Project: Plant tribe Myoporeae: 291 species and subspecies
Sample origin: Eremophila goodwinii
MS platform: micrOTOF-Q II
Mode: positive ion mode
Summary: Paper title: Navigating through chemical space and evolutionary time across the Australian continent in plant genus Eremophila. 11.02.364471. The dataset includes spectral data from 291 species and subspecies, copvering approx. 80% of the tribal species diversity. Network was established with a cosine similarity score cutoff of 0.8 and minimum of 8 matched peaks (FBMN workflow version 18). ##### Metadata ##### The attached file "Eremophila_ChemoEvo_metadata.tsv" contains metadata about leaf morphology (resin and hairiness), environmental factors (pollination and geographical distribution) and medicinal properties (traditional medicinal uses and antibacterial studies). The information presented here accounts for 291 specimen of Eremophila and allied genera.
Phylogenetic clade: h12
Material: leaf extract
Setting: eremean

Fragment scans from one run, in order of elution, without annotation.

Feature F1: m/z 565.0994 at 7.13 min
318.0709	14;
317.0657	100;
231.0510	4;
159.0289	6;
145.0483	5;
127.0392	13;
109.0287	4;
105.0190	4;
97.0300	3;
85.0275	8;
81.0313	3

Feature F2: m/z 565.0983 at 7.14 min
318.0698	14;
317.0658	100;
231.0478	4;
159.0293	5;
145.0495	6;
127.0389	16;
109.0275	7;
105.0182	4;
97.0279	2;
87.0058	2;
85.0278	7;
69.0321	2

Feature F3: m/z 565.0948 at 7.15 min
318.0699	15;
317.0663	100;
231.0538	5;
159.0273	8;
145.0499	6;
127.0397	18;
109.0309	4;
105.0184	4;
99.0442	2;
97.0293	2;
85.0277	6

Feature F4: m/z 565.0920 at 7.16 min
318.0721	16;
317.0655	100;
231.0497	3;
159.0294	6;
145.0492	8;
127.0392	17;
109.0277	7;
105.0184	5;
97.0279	2;
85.0270	7

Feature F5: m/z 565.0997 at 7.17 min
319.0708	2;
318.0685	19;
317.0656	100;
231.0515	3;
159.0299	6;
145.0490	6;
127.0384	14;
109.0275	7;
105.0198	4;
97.0293	2;
87.0079	2;
85.0275	11;
81.0336	3

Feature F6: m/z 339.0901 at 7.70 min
178.0562	4;
177.0545	100;
149.0594	5;
146.0334	5;
145.0285	25;
123.0417	18;
116.0770	5;
101.0205	4;
97.0295	7;
85.0358	5;
82.0576	4

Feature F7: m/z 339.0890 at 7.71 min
218.0864	5;
179.0613	6;
178.0557	9;
177.0539	100;
146.0341	5;
145.0289	26;
127.0412	6;
123.0434	36;
117.0318	7;
97.0287	5;
85.0275	5;
69.0338	5

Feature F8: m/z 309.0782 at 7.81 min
218.0786	5;
164.0383	7;
163.0390	100;
149.0960	15;
145.0248	8;
135.0441	14;
132.0889	5;
123.0483	7;
93.0706	10;
83.0489	5

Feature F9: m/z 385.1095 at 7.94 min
356.3010	5;
356.1220	17;
355.1123	63;
337.1276	4;
325.1046	6;
324.0927	5;
233.0752	6;
217.0566	5;
205.0867	13;
189.0549	7;
177.0934	5;
167.0940	8;
167.0705	9;
166.0617	15;
165.0563	100;
161.0614	7;
151.0387	16;
150.0248	9;
149.0224	63;
139.0768	12;
137.0591	6;
135.0392	6

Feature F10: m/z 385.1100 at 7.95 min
356.1173	10;
355.1142	35;
325.1091	4;
295.1473	4;
233.1118	4;
233.0735	7;
218.0595	4;
217.0491	6;
205.0851	17;
189.0541	11;
177.0956	5;
167.0676	9;
166.0550	13;
165.0556	100;
161.0585	5;
151.0818	10;
151.0386	9;
150.0295	7;
149.0233	59;
139.0787	7;
135.0430	5;
94.0384	4

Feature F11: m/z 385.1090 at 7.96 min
357.1686	3;
357.1195	3;
356.1266	12;
355.1204	43;
325.1093	7;
294.0887	3;
217.0548	3;
215.1135	3;
206.0982	3;
205.0854	18;
189.0560	10;
177.0914	9;
167.0712	11;
166.0609	11;
165.0548	100;
161.0582	6;
151.0717	3;
151.0372	10;
150.0247	6;
149.0225	53;
139.0764	8;
135.0464	3

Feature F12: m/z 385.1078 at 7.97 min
356.1254	8;
355.1160	39;
337.0991	3;
326.1137	4;
325.1024	6;
309.1105	3;
233.0744	4;
217.0638	3;
206.0921	4;
205.0891	15;
189.0509	13;
177.0929	5;
167.0694	12;
166.0588	16;
165.0537	100;
151.0767	7;
151.0378	8;
150.0276	3;
149.0228	62;
139.0766	4;
135.0410	3;
121.0304	3

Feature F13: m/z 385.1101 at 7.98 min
356.1176	7;
355.1173	32;
325.1104	3;
297.1975	3;
217.0475	4;
206.0877	5;
205.0851	11;
189.0524	8;
177.0939	3;
167.0710	8;
166.0575	7;
165.0556	100;
161.0590	3;
151.0734	8;
151.0373	8;
150.0232	5;
149.0239	42;
139.0719	4;
135.0469	3;
123.0453	2;
121.0623	2;
93.0332	3

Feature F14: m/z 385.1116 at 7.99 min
356.1187	13;
355.1159	40;
325.1240	4;
306.1105	3;
233.0809	6;
206.0873	5;
205.0872	17;
189.0560	6;
178.0959	3;
177.0861	6;
175.1030	3;
167.0651	9;
166.0554	11;
165.0553	100;
152.0866	3;
151.0755	7;
151.0379	8;
150.0349	3;
149.0260	42;
136.0455	3;
135.0431	4;
126.0296	5

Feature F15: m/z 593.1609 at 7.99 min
415.1643	8;
340.1208	5;
339.1079	15;
325.0976	4;
321.1011	10;
263.0872	4;
233.0860	4;
195.0647	5;
178.0603	10;
177.0553	100

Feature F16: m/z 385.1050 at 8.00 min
356.1263	7;
355.1136	28;
326.1024	3;
309.1035	4;
233.0869	6;
217.0540	4;
206.0854	4;
205.0871	8;
190.0516	3;
189.0559	11;
177.0929	6;
167.0692	8;
166.0601	6;
165.0546	100;
151.0724	5;
151.0415	5;
150.0234	3;
149.0218	52;
140.0746	3;
139.1065	4;
139.0776	4;
135.0455	4

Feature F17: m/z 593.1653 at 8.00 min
515.2005	3;
415.1440	2;
353.1045	2;
340.1198	3;
339.1069	14;
322.0979	3;
321.0925	4;
195.0651	3;
178.0552	13;
177.0544	100;
145.0273	5

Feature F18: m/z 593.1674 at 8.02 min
339.1846	2;
339.1070	11;
321.1037	4;
195.0693	2;
178.1040	2;
178.0555	15;
177.0544	100;
145.0239	2

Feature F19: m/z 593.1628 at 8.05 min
340.1063	2;
339.1063	11;
321.1040	5;
195.0679	4;
178.0569	13;
177.0540	100;
145.0285	3

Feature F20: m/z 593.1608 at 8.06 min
340.1111	3;
339.1067	10;
321.1000	6;
178.0574	12;
177.0538	100;
145.0263	2;
125.0241	2

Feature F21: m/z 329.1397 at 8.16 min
293.1284	6;
167.1125	9;
161.1147	5;
150.0979	14;
149.0966	100;
127.0355	6;
121.1039	19;
111.0418	10;
109.0262	8;
99.0482	5;
97.0296	12;
93.0701	17;
93.0304	10;
91.0513	5;
85.0286	11;
81.0707	14;
81.0326	6;
79.0545	9;
69.0345	6

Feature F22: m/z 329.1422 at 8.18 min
293.1332	9;
167.1062	17;
150.1060	9;
149.0967	100;
127.0384	6;
125.0581	5;
122.1037	5;
121.1003	38;
111.0432	20;
110.0325	5;
109.0304	6;
107.0433	6;
99.0458	4;
97.0278	10;
94.0702	5;
93.0707	32;
93.0329	8;
85.0259	12;
81.0697	18;
81.0317	4;
79.0542	12;
69.0305	4

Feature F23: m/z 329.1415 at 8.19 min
293.1387	12;
177.0540	6;
167.1054	13;
150.1007	13;
149.0959	100;
131.0851	6;
127.0397	9;
125.0604	5;
122.1056	6;
121.1007	29;
111.0433	8;
109.0275	10;
97.0276	18;
94.0718	5;
93.0714	26;
93.0324	7;
85.0276	7;
82.0755	6;
81.0687	20;
81.0334	11;
79.0544	14;
69.0364	10

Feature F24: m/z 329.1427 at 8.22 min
167.1073	11;
150.1013	12;
149.1475	7;
149.0955	100;
131.0878	4;
127.0384	6;
125.0579	4;
122.1068	4;
121.1019	27;
111.0421	12;
109.0262	6;
107.0800	5;
99.0407	3;
97.0308	5;
93.0693	25;
93.0322	8;
85.0286	15;
81.0708	23;
81.0333	13;
79.0541	10;
69.0329	10;
59.0503	4

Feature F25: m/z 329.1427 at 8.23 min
293.1568	7;
167.1047	14;
150.0974	9;
149.0951	100;
139.1147	5;
127.0350	9;
121.1011	35;
119.0897	6;
111.0419	10;
109.0264	13;
99.0438	7;
97.0293	20;
95.0853	6;
93.0703	37;
93.0348	13;
92.0583	6;
85.0282	16;
81.0693	20;
81.0322	19;
79.0542	11;
69.0337	10;
67.0538	6

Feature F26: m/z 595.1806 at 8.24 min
340.1069	5;
339.1124	18;
325.0809	5;
321.1063	5;
195.0664	5;
179.0671	6;
178.0616	15;
177.0558	100;
164.0437	4;
163.0490	5;
145.0249	6;
109.0630	4

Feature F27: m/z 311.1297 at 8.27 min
168.1355	4;
167.1061	11;
150.1057	7;
149.0956	100;
127.0373	6;
121.1007	45;
111.0423	13;
109.0299	6;
107.0806	4;
105.0679	7;
97.0285	10;
94.0726	5;
93.0698	63;
93.0344	6;
91.0530	10;
85.0309	8;
81.0692	6;
81.0333	11;
79.0538	28;
77.0370	7;
69.0327	11;
67.0556	4

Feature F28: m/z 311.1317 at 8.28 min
167.1026	11;
150.1014	8;
149.0959	100;
131.0863	10;
127.0370	8;
122.1022	6;
121.1003	65;
111.0421	17;
109.0305	7;
107.0878	7;
105.0688	7;
97.0295	11;
95.0847	8;
93.0709	88;
93.0322	11;
91.0547	8;
85.0275	13;
81.0343	9;
79.0536	41;
77.0352	8;
71.0479	6;
69.0333	10

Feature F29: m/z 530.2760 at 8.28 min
339.1116	11;
330.1933	9;
330.1584	7;
329.1625	73;
312.1457	18;
311.1457	78;
303.2050	5;
293.1323	27;
209.1601	5;
178.0576	6;
177.0979	8;
177.0551	40;
168.1218	8;
167.1070	100;
151.1067	5;
150.1015	11;
149.0960	100;
145.0972	5;
145.0572	10;
121.1003	5;
111.0429	10;
81.0707	19

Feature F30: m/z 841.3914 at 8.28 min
657.2860	4;
640.3330	6;
639.3012	10;
622.3033	15;
621.2829	27;
604.2715	4;
603.2778	7;
586.2737	4;
585.2770	8;
477.2385	4;
459.2417	7;
419.1761	3;
347.1718	8;
330.1627	10;
329.1574	50;
313.1593	4;
312.1540	22;
311.1487	100;
293.1359	13;
275.1267	9;
167.1071	18;
149.0972	29

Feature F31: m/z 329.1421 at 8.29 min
293.1388	6;
167.1070	12;
150.0979	10;
149.0965	100;
145.0461	2;
127.0397	6;
125.0631	3;
122.1029	3;
121.1013	28;
111.0448	9;
109.0296	6;
105.0687	2;
99.0436	3;
97.0281	8;
93.0695	23;
93.0344	7;
91.0540	3;
85.0293	8;
81.0691	18;
81.0324	8;
79.0547	8;
69.0341	7

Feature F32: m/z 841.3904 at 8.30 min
640.2917	7;
639.3008	15;
623.2606	4;
622.2847	13;
621.2883	32;
603.2825	8;
585.2736	7;
477.2418	4;
459.2422	10;
419.1676	4;
347.1692	8;
330.1631	12;
329.1594	46;
313.1612	3;
312.1528	17;
311.1483	100;
294.1382	3;
293.1376	12;
276.1257	3;
275.1284	16;
167.1072	23;
149.0952	33

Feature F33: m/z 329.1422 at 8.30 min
293.1398	6;
167.1057	11;
150.1015	10;
149.0958	100;
145.0493	3;
127.0370	6;
125.0586	5;
122.1045	3;
121.1011	30;
111.0442	11;
109.0290	5;
99.0429	3;
97.0274	7;
95.0863	3;
93.0712	17;
93.0346	10;
85.0283	11;
81.0692	20;
81.0319	9;
79.0529	9;
69.0336	7;
67.0528	3

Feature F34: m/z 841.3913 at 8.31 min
657.3046	3;
640.2964	4;
639.2977	14;
622.2987	9;
621.2857	37;
604.2770	3;
603.2838	11;
585.2736	5;
477.2459	7;
459.2410	8;
419.1641	3;
347.1683	7;
330.1600	11;
329.1603	41;
313.1598	3;
312.1503	18;
311.1486	100;
293.1372	12;
275.1265	11;
167.1066	23;
150.0999	4;
149.0952	34

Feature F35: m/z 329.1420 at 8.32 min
293.1357	6;
167.1048	12;
150.0999	10;
149.0961	100;
139.1124	3;
131.0833	2;
127.0389	7;
125.0599	3;
122.1042	3;
121.1013	35;
111.0438	11;
109.0289	6;
99.0447	4;
97.0278	11;
93.0702	24;
93.0341	7;
85.0287	10;
81.0710	14;
81.0319	11;
79.0546	10;
69.0345	8

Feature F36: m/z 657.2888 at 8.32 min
622.2778	4;
621.2883	6;
603.2543	4;
585.2745	4;
477.2411	6;
459.2366	4;
419.1784	4;
330.1643	6;
329.1609	34;
312.1506	21;
311.1485	100;
293.1317	16;
275.1214	11;
168.1122	6;
167.1062	57;
150.0984	13;
149.0959	79;
145.0494	4;
139.1099	4;
127.0390	5;
121.1034	3;
81.0677	7

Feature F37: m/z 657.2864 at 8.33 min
639.3036	4;
622.2899	3;
621.2853	5;
604.4059	3;
585.2531	5;
460.2322	3;
459.2435	11;
330.1615	7;
329.1573	27;
313.1644	3;
312.1492	15;
311.1482	100;
293.1416	15;
275.1299	8;
168.1101	7;
167.1061	61;
150.0989	12;
149.0952	97;
127.0378	3;
121.1011	6;
93.0688	3;
81.0685	8

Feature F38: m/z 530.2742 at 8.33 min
336.0752	3;
330.1617	12;
329.1573	63;
312.1482	11;
311.1483	74;
294.1437	5;
293.1365	14;
177.0564	10;
168.1087	17;
167.1059	94;
150.1014	8;
149.0970	100;
145.0473	9;
139.1075	4;
127.0404	8;
126.0549	3;
121.1007	6;
111.0451	4;
97.0260	6;
81.0683	17;
77.0421	3

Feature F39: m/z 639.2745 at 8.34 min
621.3119	4;
459.2465	7;
438.2210	4;
330.1515	4;
329.1538	8;
312.1498	11;
311.1517	62;
294.1444	7;
293.1321	14;
275.1223	4;
167.1102	47;
150.0971	17;
149.0973	100;
127.0419	11;
121.0971	7

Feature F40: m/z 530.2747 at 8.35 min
339.0789	3;
330.1661	11;
329.1601	58;
328.2360	4;
313.1497	4;
312.1493	13;
311.2013	12;
311.1479	63;
294.1456	4;
293.1340	18;
177.0527	7;
169.1109	3;
168.1050	11;
167.1084	80;
150.0983	14;
149.0957	100;
145.0469	6;
139.1115	7;
127.0349	4;
125.0554	4;
121.0990	8;
81.0684	30

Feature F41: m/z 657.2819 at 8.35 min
639.3174	5;
621.3012	8;
603.2853	4;
586.2561	6;
459.2452	5;
419.1682	5;
330.1595	10;
329.1576	38;
312.1494	11;
311.1493	100;
294.1412	5;
293.1354	23;
276.1382	5;
275.1320	11;
168.1100	6;
167.1069	50;
150.1008	12;
149.0970	89;
145.0439	4;
121.0979	8;
93.0725	6;
81.0715	7

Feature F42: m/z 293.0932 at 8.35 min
174.1255	3;
168.1053	5;
167.1081	13;
149.0929	6;
148.0490	12;
147.0440	100;
125.0580	3;
121.1007	11;
120.0555	4;
119.0483	20;
111.0927	3;
111.0405	5;
109.0277	5;
97.0705	3;
93.0709	9;
91.0558	6;
81.0316	6

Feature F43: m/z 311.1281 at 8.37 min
168.1313	4;
167.1061	10;
150.0988	14;
149.0959	100;
131.0857	11;
127.0392	7;
122.1022	9;
121.1008	48;
111.0452	10;
109.0293	7;
107.0827	5;
107.0499	8;
97.0272	16;
94.0753	5;
93.0704	85;
93.0329	4;
91.0557	10;
85.0292	6;
81.0675	5;
81.0337	14;
79.0548	21;
69.0342	11

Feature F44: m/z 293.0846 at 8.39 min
167.1068	5;
149.0951	3;
149.0513	2;
148.0447	13;
147.0438	100;
121.1039	3;
119.0475	13;
111.0402	4;
107.0863	3;
91.0546	5

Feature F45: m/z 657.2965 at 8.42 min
639.2916	6;
621.2806	10;
603.3004	4;
460.2548	4;
459.2524	6;
330.3034	4;
330.2340	4;
330.1584	6;
329.1581	26;
312.1481	20;
311.1496	85;
293.1488	10;
275.1302	12;
240.8524	4;
168.1141	8;
167.1066	45;
150.0983	11;
149.0950	100;
145.0517	4;
127.0374	5;
121.1057	5;
81.0686	4

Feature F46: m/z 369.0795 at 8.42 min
340.0993	7;
339.0876	39;
309.0738	6;
308.0615	5;
291.0573	5;
217.0970	7;
217.0480	13;
189.0523	20;
161.0757	5;
151.0433	17;
150.0262	10;
149.0242	100;
137.0559	7;
135.0433	11;
123.0416	8

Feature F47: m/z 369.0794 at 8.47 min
340.0924	6;
339.0839	33;
309.0770	3;
281.0799	2;
263.0668	2;
217.0499	4;
189.0542	14;
161.0615	4;
152.0364	3;
151.0380	21;
150.0303	9;
149.0238	100;
135.0442	8;
123.0383	4

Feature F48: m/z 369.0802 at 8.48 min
341.0878	3;
340.0906	10;
339.0888	27;
309.0776	6;
263.0731	2;
217.0435	4;
189.0598	17;
165.0649	3;
161.0582	11;
151.0396	21;
150.0270	13;
149.0240	100;
136.0439	3;
135.0451	8;
123.0428	4;
121.0233	2;
93.0317	3

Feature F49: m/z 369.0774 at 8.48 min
340.0919	8;
339.0883	31;
309.0724	5;
308.0679	2;
263.0721	3;
217.0477	6;
190.0559	2;
189.1145	2;
189.0556	15;
161.0607	3;
151.0356	20;
150.0309	5;
149.0237	100;
135.0452	8;
131.0453	2;
121.0285	2;
93.0298	2;
65.0381	2

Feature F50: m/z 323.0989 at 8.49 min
211.0732	3;
178.0599	16;
177.0558	100;
163.0332	6;
145.0292	24;
117.0309	4;
83.0548	4

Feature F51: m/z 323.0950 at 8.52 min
178.0583	12;
177.0548	100;
149.0585	3;
146.0296	3;
145.0282	26;
137.0604	3;
117.0317	3

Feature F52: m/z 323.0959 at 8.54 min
178.0564	11;
177.0546	100;
146.0318	3;
145.0292	23;
137.0601	3;
117.0316	3

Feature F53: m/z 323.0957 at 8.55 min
178.0564	11;
177.0544	100;
145.0286	25;
137.0577	2;
117.0339	3

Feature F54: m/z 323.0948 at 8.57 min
178.0589	10;
177.0544	100;
146.0304	3;
145.0289	27;
117.0339	3;
111.0429	3

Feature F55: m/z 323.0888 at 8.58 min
178.0575	12;
177.0541	100;
149.0606	2;
146.0292	3;
145.0271	24;
117.0325	3

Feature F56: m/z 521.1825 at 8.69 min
355.1385	4;
329.1432	4;
293.1721	6;
293.1323	5;
194.0538	10;
193.0496	100;
167.1046	7;
165.0986	4;
150.0982	4;
149.0962	24;
95.0855	6;
93.0700	4

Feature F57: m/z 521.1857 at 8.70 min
463.7241	4;
312.1441	5;
311.1529	5;
293.1340	9;
194.0481	12;
193.1148	13;
193.0504	100;
167.1014	10;
150.0995	4;
149.0966	28

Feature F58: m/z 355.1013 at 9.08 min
326.0970	13;
325.1091	9;
203.0659	9;
177.0531	6;
175.0638	5;
151.0836	5;
151.0429	9;
146.0328	6;
137.0595	49;
136.0459	9;
135.0425	100

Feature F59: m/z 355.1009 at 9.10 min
325.1137	7;
177.0538	4;
151.0388	11;
138.0727	4;
137.0580	29;
136.0488	4;
135.0436	100;
123.0406	4

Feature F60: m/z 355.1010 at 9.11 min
325.1028	6;
309.1566	5;
201.0467	7;
177.0485	7;
175.0737	8;
163.0577	6;
151.0383	15;
149.0254	5;
145.0358	5;
137.0578	42;
136.0468	13;
135.0441	100;
66.0550	4
